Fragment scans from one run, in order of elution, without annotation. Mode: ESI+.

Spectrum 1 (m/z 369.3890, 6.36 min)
peak_mz | intensity
---: | ---:
109.1000 | 4
227.1262 | 4
281.0707 | 3
287.1563 | 3
305.1828 | 2
324.3277 | 16
325.3314 | 6
327.2111 | 4
328.1959 | 3
329.2203 | 3
349.1999 | 3
367.1495 | 2
369.3838 | 100

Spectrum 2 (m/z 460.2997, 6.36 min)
peak_mz | intensity
---: | ---:
122.1065 | 6
136.9180 | 7
177.1135 | 12
188.0950 | 7
189.1627 | 7
195.1230 | 13
247.2029 | 6
258.9007 | 7
284.1322 | 6
308.1518 | 7
310.1198 | 6
346.2896 | 6
363.3113 | 100
364.3123 | 28
385.2691 | 7
389.2127 | 7
401.8851 | 7
423.1842 | 7

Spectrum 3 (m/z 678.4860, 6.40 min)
peak_mz | intensity
---: | ---:
107.0518 | 6
131.0705 | 7
135.1164 | 6
165.0902 | 7
189.1080 | 7
213.1104 | 7
221.1333 | 6
222.0574 | 6
255.1651 | 7
267.2407 | 6
336.2485 | 7
365.1375 | 13
385.2300 | 9
465.3027 | 7
636.3640 | 7
661.4552 | 15
662.4533 | 21
678.4775 | 100

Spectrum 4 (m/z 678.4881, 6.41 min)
peak_mz | intensity
---: | ---:
124.0830 | 6
131.0711 | 5
133.0870 | 14
142.0625 | 6
155.0676 | 7
161.1092 | 6
201.1307 | 5
221.1331 | 7
255.1567 | 8
337.1046 | 14
349.1704 | 7
363.2484 | 10
365.1352 | 16
506.3008 | 5
592.2689 | 6
661.4507 | 37
662.4640 | 17
678.4790 | 100

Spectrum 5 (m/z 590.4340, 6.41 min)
peak_mz | intensity
---: | ---:
90.0469 | 17
113.0581 | 18
131.0615 | 18
133.0850 | 30
177.1163 | 24
209.0666 | 18
277.0887 | 18
279.1709 | 33
355.3796 | 19
365.1355 | 24
385.2420 | 18
466.3113 | 19
491.2756 | 18
503.7988 | 18
509.2731 | 18
573.3960 | 100
574.3980 | 44
588.3725 | 22

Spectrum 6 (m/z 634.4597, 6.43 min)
peak_mz | intensity
---: | ---:
133.0828 | 21
135.0448 | 20
151.0853 | 24
165.1006 | 21
175.1032 | 21
175.9909 | 21
185.0212 | 20
186.0855 | 30
211.1703 | 20
238.1045 | 23
260.1628 | 21
316.7159 | 21
319.2169 | 35
336.2669 | 21
462.2716 | 23
475.9604 | 20
617.4282 | 100
618.4203 | 68

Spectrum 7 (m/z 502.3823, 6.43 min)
peak_mz | intensity
---: | ---:
104.0635 | 10
133.0861 | 14
177.1348 | 12
209.1105 | 17
247.2093 | 15
248.2043 | 12
271.1517 | 13
275.2088 | 18
291.2347 | 13
335.2574 | 15
359.2042 | 49
360.2070 | 18
382.2081 | 11
407.3368 | 38
441.3295 | 10
485.3506 | 100
486.3456 | 25
487.3437 | 12

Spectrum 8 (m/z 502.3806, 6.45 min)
peak_mz | intensity
---: | ---:
121.0647 | 7
133.0858 | 15
165.0872 | 9
167.0658 | 7
177.1119 | 11
209.1175 | 19
221.1394 | 8
247.2144 | 8
265.1622 | 10
359.2065 | 45
360.2151 | 17
407.3356 | 53
424.3630 | 31
425.3656 | 7
485.3472 | 100
486.3490 | 14
487.3601 | 9
502.3765 | 55

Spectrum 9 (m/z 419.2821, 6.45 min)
peak_mz | intensity
---: | ---:
104.0575 | 7
105.0340 | 9
113.0581 | 6
151.0071 | 5
162.0215 | 5
162.9948 | 5
163.0759 | 17
173.0939 | 5
177.1137 | 5
211.0116 | 5
217.0497 | 7
264.1448 | 6
293.1848 | 6
300.1877 | 6
341.2656 | 5
357.1811 | 7
388.1235 | 6
419.2765 | 100

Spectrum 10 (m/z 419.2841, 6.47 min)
peak_mz | intensity
---: | ---:
134.0878 | 58
136.0843 | 60
153.0614 | 60
163.0762 | 100
164.0422 | 48
177.1111 | 62
179.1064 | 50
196.1025 | 48
215.0946 | 62
240.2354 | 55
256.9311 | 48
264.2095 | 48
273.1554 | 53
292.1169 | 55
303.8918 | 48
307.1828 | 55
342.2287 | 58
400.2174 | 48

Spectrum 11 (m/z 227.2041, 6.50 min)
peak_mz | intensity
---: | ---:
97.0994 | 16
107.0850 | 41
109.1018 | 31
111.0811 | 23
111.1161 | 40
121.1017 | 39
123.1164 | 15
125.0958 | 17
125.1330 | 14
135.1167 | 57
139.1124 | 36
149.1329 | 29
153.1266 | 15
163.9403 | 23
191.1804 | 100
192.1830 | 49
209.1889 | 73
210.1898 | 15

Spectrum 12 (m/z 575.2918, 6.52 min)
peak_mz | intensity
---: | ---:
105.0301 | 69
133.0881 | 81
149.0593 | 72
183.2137 | 69
196.9830 | 78
283.1609 | 84
301.1641 | 78
333.1496 | 72
349.1665 | 75
380.1662 | 84
415.1858 | 78
455.3307 | 78
471.3224 | 72
491.3432 | 97
495.3930 | 94
496.4185 | 100
549.3786 | 72
553.4543 | 91

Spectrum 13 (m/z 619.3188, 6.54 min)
peak_mz | intensity
---: | ---:
133.0852 | 30
146.0932 | 20
151.0340 | 22
177.1111 | 22
177.1720 | 27
181.1128 | 22
195.0673 | 24
224.8870 | 21
265.1025 | 32
276.8374 | 21
280.1086 | 27
283.1094 | 29
287.1406 | 42
319.2265 | 27
499.3574 | 100
500.3664 | 42
515.3523 | 31
617.3591 | 30

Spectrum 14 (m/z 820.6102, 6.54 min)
peak_mz | intensity
---: | ---:
95.0441 | 47
133.0862 | 100
143.1072 | 45
260.1726 | 45
281.1411 | 49
308.9449 | 47
316.3058 | 45
358.1587 | 43
420.9505 | 51
436.3004 | 49
518.3431 | 45
574.8359 | 43
589.0609 | 43
619.4863 | 47
629.2829 | 45
686.5265 | 49
730.9545 | 53
803.5782 | 64

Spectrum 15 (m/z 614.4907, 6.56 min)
peak_mz | intensity
---: | ---:
133.0843 | 11
152.9998 | 6
221.1426 | 11
231.1922 | 7
315.2879 | 9
320.8796 | 9
337.1080 | 11
358.3729 | 6
403.2015 | 7
421.3418 | 6
472.3065 | 7
533.3492 | 10
582.3722 | 6
595.4452 | 8
597.4567 | 33
598.4586 | 17
599.4489 | 8
614.4833 | 100

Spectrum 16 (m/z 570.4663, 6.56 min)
peak_mz | intensity
---: | ---:
133.0890 | 19
149.1365 | 14
162.1176 | 14
177.1136 | 17
221.1396 | 16
243.1467 | 14
265.1721 | 24
281.1741 | 14
290.2337 | 16
291.9433 | 17
313.2842 | 14
315.2809 | 14
371.2260 | 32
537.0039 | 18
553.4326 | 100
554.4354 | 17
555.4308 | 22
568.8735 | 27

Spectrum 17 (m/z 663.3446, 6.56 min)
peak_mz | intensity
---: | ---:
103.0822 | 8
142.9385 | 12
155.1294 | 7
177.1638 | 6
259.1728 | 7
260.1819 | 7
313.8598 | 7
362.0518 | 7
387.1954 | 7
442.6752 | 9
448.7614 | 9
542.1795 | 7
543.3892 | 29
544.3948 | 14
630.9242 | 7
660.5179 | 12
661.2685 | 7
663.3367 | 100

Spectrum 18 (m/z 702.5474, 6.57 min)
peak_mz | intensity
---: | ---:
102.9490 | 14
107.0518 | 12
177.1062 | 18
285.8203 | 14
293.1913 | 14
316.2952 | 19
420.0287 | 18
477.2709 | 13
483.2967 | 13
503.3193 | 17
504.3073 | 19
549.2202 | 13
572.5495 | 14
605.4241 | 100
606.4199 | 19
607.4233 | 14
685.5021 | 43
686.5168 | 16

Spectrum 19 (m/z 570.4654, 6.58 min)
peak_mz | intensity
---: | ---:
133.0840 | 23
145.1046 | 22
221.1462 | 31
233.0178 | 22
263.1180 | 21
316.2936 | 35
335.1884 | 22
355.0459 | 21
371.2229 | 36
413.7085 | 26
468.6796 | 21
497.4773 | 22
537.0346 | 22
538.0026 | 26
553.4269 | 99
554.4320 | 100
555.4285 | 22
568.4357 | 27

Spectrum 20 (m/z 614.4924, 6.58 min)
peak_mz | intensity
---: | ---:
155.0724 | 8
173.1565 | 15
177.1114 | 8
195.1262 | 12
231.1938 | 17
249.2106 | 9
302.8594 | 9
316.2912 | 9
332.8630 | 8
348.2606 | 8
407.2877 | 9
453.3002 | 8
571.3703 | 8
595.6118 | 8
597.4615 | 40
598.4600 | 18
604.3335 | 8
614.4841 | 100

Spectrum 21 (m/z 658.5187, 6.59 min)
peak_mz | intensity
---: | ---:
133.0889 | 26
155.0947 | 23
177.1110 | 24
212.0379 | 24
221.1347 | 27
278.1807 | 20
290.2235 | 22
315.2900 | 39
335.1448 | 26
339.9701 | 20
376.2226 | 20
459.2840 | 42
485.2349 | 21
507.3569 | 20
561.3946 | 27
641.4906 | 100
642.4811 | 42
656.4794 | 29

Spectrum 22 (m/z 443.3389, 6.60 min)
peak_mz | intensity
---: | ---:
95.0518 | 9
121.1002 | 9
203.1781 | 9
207.1792 | 8
238.8781 | 8
275.0833 | 9
330.2023 | 7
342.7249 | 12
368.1832 | 9
380.8759 | 9
381.1981 | 7
404.0722 | 8
405.3161 | 8
423.3765 | 9
428.3080 | 8
441.2875 | 8
441.5381 | 8
443.3328 | 100

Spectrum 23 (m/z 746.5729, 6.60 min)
peak_mz | intensity
---: | ---:
125.0926 | 7
133.0950 | 9
219.1223 | 8
227.2483 | 8
261.1128 | 8
295.2613 | 8
320.3456 | 8
441.2708 | 8
467.2432 | 9
483.3754 | 9
644.4921 | 11
649.4500 | 100
650.4484 | 30
651.4364 | 8
652.4758 | 9
729.5433 | 15
730.5294 | 15
746.5628 | 94

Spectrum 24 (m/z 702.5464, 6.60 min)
peak_mz | intensity
---: | ---:
127.1490 | 6
133.0883 | 8
142.0032 | 7
165.0877 | 6
183.2164 | 12
217.1491 | 6
296.1468 | 7
307.0883 | 6
315.2879 | 7
365.1385 | 14
367.2530 | 7
469.1145 | 7
605.4265 | 53
606.4269 | 21
607.4264 | 12
685.5229 | 13
690.3286 | 6
702.5376 | 100

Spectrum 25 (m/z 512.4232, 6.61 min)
peak_mz | intensity
---: | ---:
133.0854 | 19
134.0894 | 6
177.1134 | 22
213.2186 | 6
221.1375 | 9
222.1386 | 6
265.1618 | 11
301.2707 | 10
302.2874 | 7
309.1933 | 12
327.2039 | 17
328.2154 | 6
495.3895 | 100
496.3918 | 15
497.3855 | 6
497.4818 | 5
505.8662 | 6
506.3699 | 5

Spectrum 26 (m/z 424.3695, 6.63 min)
peak_mz | intensity
---: | ---:
133.0852 | 31
151.0905 | 9
155.0947 | 11
177.1142 | 22
221.1390 | 6
239.1483 | 31
240.1527 | 15
257.2429 | 15
272.2661 | 6
301.2727 | 13
318.1971 | 6
318.6931 | 5
319.2790 | 5
347.2708 | 6
385.1716 | 6
407.3362 | 100
408.3383 | 46
409.3429 | 7

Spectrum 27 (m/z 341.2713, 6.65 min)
peak_mz | intensity
---: | ---:
105.0328 | 39
106.0380 | 10
119.0870 | 12
141.0878 | 11
163.0750 | 100
164.0852 | 11
168.0718 | 14
184.8804 | 12
191.1777 | 10
299.1579 | 11
320.8616 | 10
327.2536 | 10
339.1039 | 10
339.2594 | 8
339.2921 | 10

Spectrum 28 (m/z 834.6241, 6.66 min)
peak_mz | intensity
---: | ---:
133.0857 | 9
139.0759 | 6
155.1046 | 6
177.1108 | 6
223.1489 | 7
265.1633 | 6
267.1609 | 7
283.1108 | 6
335.2138 | 7
450.8229 | 6
499.3564 | 7
579.3053 | 7
651.8590 | 6
737.4882 | 11
817.5912 | 12
818.5905 | 7
819.5822 | 6
834.6118 | 100

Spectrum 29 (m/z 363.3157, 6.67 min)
peak_mz | intensity
---: | ---:
130.9977 | 40
133.0827 | 92
163.0760 | 48
164.0816 | 40
195.1275 | 100
196.1300 | 54
243.1032 | 46
249.2639 | 40
321.2357 | 40

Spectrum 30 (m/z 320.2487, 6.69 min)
peak_mz | intensity
---: | ---:
89.0197 | 8
117.0176 | 7
145.0864 | 100
146.0872 | 14
151.1095 | 7
156.0717 | 6
163.0986 | 7
167.0784 | 6
173.0818 | 5
201.1483 | 40
202.1516 | 11
230.1465 | 6
247.1497 | 7
281.0873 | 7
288.0530 | 6
303.2305 | 13
318.7000 | 6

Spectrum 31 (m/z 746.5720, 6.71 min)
peak_mz | intensity
---: | ---:
136.0423 | 10
183.2136 | 10
221.1438 | 9
256.1537 | 11
257.0677 | 8
261.0741 | 8
265.1669 | 10
275.1261 | 11
282.9737 | 8
397.2503 | 9
427.2058 | 8
449.9622 | 8
509.7957 | 9
547.3363 | 8
729.5359 | 14
730.5166 | 16
730.5536 | 12
746.5614 | 100

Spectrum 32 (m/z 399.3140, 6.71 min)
peak_mz | intensity
---: | ---:
103.0761 | 70
107.9670 | 58
155.9848 | 73
247.0153 | 61
254.0959 | 64
261.2251 | 58
275.1393 | 70
279.2238 | 70
309.1699 | 42
316.0295 | 67
397.2667 | 100

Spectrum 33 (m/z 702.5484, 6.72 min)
peak_mz | intensity
---: | ---:
106.0789 | 19
177.1109 | 36
219.1281 | 19
227.2452 | 19
233.0784 | 24
236.1053 | 19
290.2065 | 20
301.2906 | 19
315.2824 | 26
342.9494 | 22
365.1376 | 21
429.2712 | 25
503.3109 | 33
641.6913 | 22
645.7670 | 20
685.5084 | 100
686.5192 | 42
700.5046 | 25

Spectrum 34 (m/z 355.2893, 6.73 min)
peak_mz | intensity
---: | ---:
117.0736 | 69
142.9440 | 56
168.9804 | 63
189.1244 | 63
191.1091 | 78
262.0066 | 72
286.2036 | 59
296.2836 | 100
307.2555 | 59
313.3075 | 63
331.3096 | 69
335.8002 | 69

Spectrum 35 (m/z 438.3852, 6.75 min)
peak_mz | intensity
---: | ---:
111.0734 | 9
121.1025 | 8
125.1393 | 9
133.0847 | 19
138.0299 | 10
141.1658 | 8
189.0452 | 7
239.1492 | 100
240.1591 | 14
241.1451 | 9
271.2576 | 13
293.1437 | 8
340.2135 | 9
355.2833 | 18
421.3524 | 61
422.3577 | 12
423.3449 | 11
438.3833 | 8

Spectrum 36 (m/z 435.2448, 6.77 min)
peak_mz | intensity
---: | ---:
127.1468 | 9
133.0847 | 15
139.9896 | 8
167.1043 | 9
207.1421 | 10
209.1212 | 9
221.1400 | 14
227.2463 | 8
227.9832 | 10
229.1254 | 11
239.1473 | 81
308.1450 | 10
355.2802 | 100
355.6682 | 11
356.2857 | 14
421.3509 | 73
422.3591 | 11
433.2885 | 11

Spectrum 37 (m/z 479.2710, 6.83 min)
peak_mz | intensity
---: | ---:
109.0336 | 9
141.1162 | 10
154.1356 | 10
160.1265 | 8
183.2103 | 21
192.8970 | 8
195.1207 | 9
206.8675 | 8
222.1908 | 8
283.1748 | 50
284.1770 | 9
370.2423 | 10
399.3086 | 100
400.3111 | 32
401.3104 | 15
432.1679 | 12
440.1648 | 8
465.3808 | 41

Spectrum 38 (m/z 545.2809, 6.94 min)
peak_mz | intensity
---: | ---:
98.9343 | 79
107.0847 | 65
127.1109 | 68
149.1365 | 82
225.1015 | 68
236.1359 | 65
238.1075 | 73
265.1602 | 88
313.2227 | 65
330.2088 | 65
369.2348 | 68
426.3203 | 71
465.3806 | 100
483.0958 | 65
507.5048 | 76
509.4415 | 71
521.3979 | 71
543.3428 | 76

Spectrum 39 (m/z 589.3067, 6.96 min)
peak_mz | intensity
---: | ---:
127.9927 | 38
142.9382 | 47
239.0887 | 28
282.1296 | 66
303.1841 | 37
333.2385 | 35
337.1081 | 42
371.2967 | 56
371.8057 | 35
380.2994 | 37
469.3478 | 56
509.3468 | 30
510.4340 | 65
546.3605 | 100
551.3602 | 57
569.3744 | 90
570.3805 | 29
587.3842 | 44

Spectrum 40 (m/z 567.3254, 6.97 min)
peak_mz | intensity
---: | ---:
127.9955 | 4
139.0854 | 5
270.2770 | 5
319.1511 | 7
371.2258 | 4
443.3411 | 6
465.3745 | 7
467.3882 | 6
487.3607 | 100
488.2087 | 4
488.3664 | 42
489.3660 | 8
546.3461 | 5
551.3394 | 6
553.4278 | 12
553.4823 | 4
565.3407 | 5
565.3773 | 6

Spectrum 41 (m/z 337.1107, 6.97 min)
peak_mz | intensity
---: | ---:
93.0715 | 68
119.0914 | 77
142.1264 | 68
197.1895 | 68
273.1774 | 65
291.1455 | 74
291.1923 | 58
293.1879 | 68
298.1482 | 68
305.2446 | 68
325.2033 | 84
335.2639 | 100

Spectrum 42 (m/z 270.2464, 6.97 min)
peak_mz | intensity
---: | ---:
95.0838 | 6
103.0769 | 5
109.1024 | 9
110.1053 | 3
111.1180 | 7
117.0916 | 7
123.1153 | 7
131.1086 | 5
137.1356 | 5
181.1635 | 4
193.1928 | 3
209.1847 | 5
211.2071 | 21
229.2157 | 100
230.2175 | 18
247.2253 | 31
248.2285 | 6
268.2120 | 3

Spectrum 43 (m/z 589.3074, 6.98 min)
peak_mz | intensity
---: | ---:
142.0070 | 12
142.9392 | 12
182.0907 | 9
183.0309 | 7
205.1042 | 7
263.1602 | 7
271.2719 | 7
273.0200 | 8
282.1309 | 10
309.2385 | 8
322.1954 | 7
365.1266 | 7
469.3438 | 10
486.3616 | 7
544.3857 | 9
551.3054 | 8
569.3772 | 19
589.2996 | 100

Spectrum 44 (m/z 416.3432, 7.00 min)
peak_mz | intensity
---: | ---:
96.0819 | 4
110.1054 | 4
112.9905 | 5
113.0983 | 6
133.0675 | 4
170.1144 | 4
175.1375 | 4
188.1282 | 100
189.1329 | 8
190.1348 | 6
206.1384 | 22
213.0409 | 4
275.2155 | 5
312.8887 | 4
314.1278 | 4
331.8557 | 4
359.1375 | 4
361.1901 | 4

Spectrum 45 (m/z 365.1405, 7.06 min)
peak_mz | intensity
---: | ---:
119.0870 | 7
138.0882 | 7
243.0944 | 5
300.9386 | 7
315.2100 | 9
317.1791 | 6
320.1959 | 6
331.2506 | 6
342.8940 | 7
347.2371 | 7
365.1363 | 100

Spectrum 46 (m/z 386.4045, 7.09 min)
peak_mz | intensity
---: | ---:
107.0691 | 5
113.1342 | 5
123.1259 | 7
132.9964 | 6
209.2219 | 6
238.1905 | 5
324.3579 | 4
338.3932 | 6
339.3803 | 5
340.9204 | 7
350.3769 | 8
350.6655 | 7
366.3318 | 9
368.3881 | 100
369.3943 | 28
370.3983 | 5
370.6558 | 5
386.4026 | 92

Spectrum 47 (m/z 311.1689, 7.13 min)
peak_mz | intensity
---: | ---:
91.0553 | 2
105.0707 | 4
118.0767 | 5
119.0802 | 3
131.0456 | 1
133.1008 | 1
135.0446 | 15
136.0510 | 2
146.0734 | 6
161.0957 | 25
162.0997 | 5
177.0538 | 3
255.1009 | 5
267.1096 | 1
271.2587 | 1
293.1836 | 2
309.1354 | 2
311.1652 | 100

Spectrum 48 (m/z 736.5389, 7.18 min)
peak_mz | intensity
---: | ---:
99.0430 | 78
141.0500 | 78
173.1526 | 74
200.1599 | 74
200.9397 | 81
203.1128 | 85
219.1192 | 70
231.0522 | 78
233.1731 | 85
243.0070 | 74
247.1715 | 78
290.1353 | 78
343.7192 | 93
379.2711 | 78
465.1653 | 81
465.3454 | 100
673.7549 | 74
733.5814 | 89

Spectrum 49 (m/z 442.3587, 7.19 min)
peak_mz | intensity
---: | ---:
145.1021 | 3
172.1845 | 2
175.0819 | 2
188.1284 | 100
189.1328 | 11
206.1378 | 16
207.1419 | 3
208.1417 | 3
233.1937 | 2
237.2197 | 4
312.2889 | 6
323.2699 | 2
424.3424 | 4
425.3076 | 2
439.3162 | 3
440.3271 | 2

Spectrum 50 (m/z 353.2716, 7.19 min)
peak_mz | intensity
---: | ---:
126.9629 | 34
135.0423 | 36
140.9947 | 54
157.0189 | 41
159.1216 | 34
199.0248 | 49
201.0222 | 38
217.0375 | 87
225.2177 | 39
227.0576 | 52
243.0721 | 39
309.1284 | 41
313.1803 | 100
330.1732 | 49
331.2950 | 43
335.2924 | 64
351.2147 | 79
351.2473 | 54

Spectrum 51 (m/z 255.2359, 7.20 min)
peak_mz | intensity
---: | ---:
95.0879 | 21
97.0636 | 26
107.0847 | 17
109.1009 | 27
111.1161 | 21
121.1004 | 25
123.1162 | 16
125.0961 | 20
135.1162 | 86
139.1115 | 32
141.1275 | 18
149.1318 | 47
153.1277 | 26
163.1492 | 61
167.1426 | 22
219.2110 | 100
220.2143 | 30
237.2203 | 47

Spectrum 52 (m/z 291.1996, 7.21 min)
peak_mz | intensity
---: | ---:
89.0403 | 3
102.0426 | 3
103.0533 | 8
118.0409 | 21
129.0420 | 3
133.0652 | 29
134.0673 | 3
146.0377 | 2
161.0596 | 100
162.0632 | 9
179.0698 | 48
180.0684 | 5

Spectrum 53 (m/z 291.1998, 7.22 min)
peak_mz | intensity
---: | ---:
103.0545 | 2
118.0412 | 7
133.0653 | 13
161.0596 | 100
162.0627 | 8
179.0700 | 50
180.0736 | 3

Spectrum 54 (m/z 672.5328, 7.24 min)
peak_mz | intensity
---: | ---:
102.0666 | 7
133.0843 | 9
177.1147 | 5
191.1064 | 6
197.2315 | 5
231.9357 | 6
246.1632 | 5
265.1616 | 7
283.1784 | 5
305.8737 | 6
313.6768 | 6
459.2755 | 7
481.1795 | 6
589.0122 | 7
655.4949 | 21
656.5056 | 7
669.4226 | 6
672.5238 | 100

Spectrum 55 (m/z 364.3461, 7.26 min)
peak_mz | intensity
---: | ---:
151.0954 | 100
176.9152 | 50
185.0753 | 55
232.0653 | 48
243.0879 | 50
348.7025 | 62
353.1718 | 55

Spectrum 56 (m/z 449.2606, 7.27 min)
peak_mz | intensity
---: | ---:
141.1162 | 9
159.1167 | 6
161.1319 | 12
181.1608 | 6
184.9509 | 8
205.1639 | 7
239.1436 | 6
273.1808 | 6
274.1444 | 7
277.1614 | 6
334.0321 | 7
351.2166 | 7
369.2984 | 100
370.3000 | 19
371.3077 | 7
385.1912 | 7
431.3353 | 7
432.3167 | 8

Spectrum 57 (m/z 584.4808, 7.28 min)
peak_mz | intensity
---: | ---:
99.0411 | 9
133.0848 | 12
159.1167 | 9
177.1114 | 18
221.1368 | 13
223.1312 | 11
285.2797 | 11
340.2158 | 9
371.2257 | 26
384.1890 | 10
417.3439 | 13
437.2333 | 10
564.4249 | 10
567.4492 | 100
568.3188 | 10
568.4490 | 45
569.4490 | 13
575.8893 | 11

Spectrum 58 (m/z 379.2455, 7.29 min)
peak_mz | intensity
---: | ---:
105.0316 | 8
177.0682 | 7
178.0770 | 6
182.0952 | 4
196.0790 | 2
203.0733 | 17
204.0792 | 21
205.0812 | 6
206.0913 | 2
232.0754 | 31
233.0768 | 9
250.0862 | 100
251.0914 | 20
252.0911 | 4
299.1528 | 3
350.3118 | 2

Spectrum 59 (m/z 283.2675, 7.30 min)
peak_mz | intensity
---: | ---:
91.0533 | 17
95.0840 | 18
103.0737 | 42
107.0872 | 9
117.0903 | 15
123.1148 | 10
125.1312 | 17
137.1321 | 26
143.1056 | 11
153.1305 | 10
177.1619 | 15
225.2237 | 26
243.2333 | 100
244.2329 | 37
245.2268 | 18
261.2414 | 42
262.2473 | 13
263.2398 | 11

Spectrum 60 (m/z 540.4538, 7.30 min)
peak_mz | intensity
---: | ---:
94.0774 | 9
191.1036 | 9
225.1880 | 8
229.9175 | 10
239.1319 | 9
241.2512 | 13
265.1617 | 15
285.2786 | 14
289.2117 | 8
325.1890 | 8
329.3062 | 11
379.7129 | 10
413.3043 | 10
457.3475 | 13
505.9026 | 10
523.4217 | 100
524.4193 | 52
540.4485 | 71

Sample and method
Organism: Homo sapiens
MS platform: maXis
Material: skin swab
Data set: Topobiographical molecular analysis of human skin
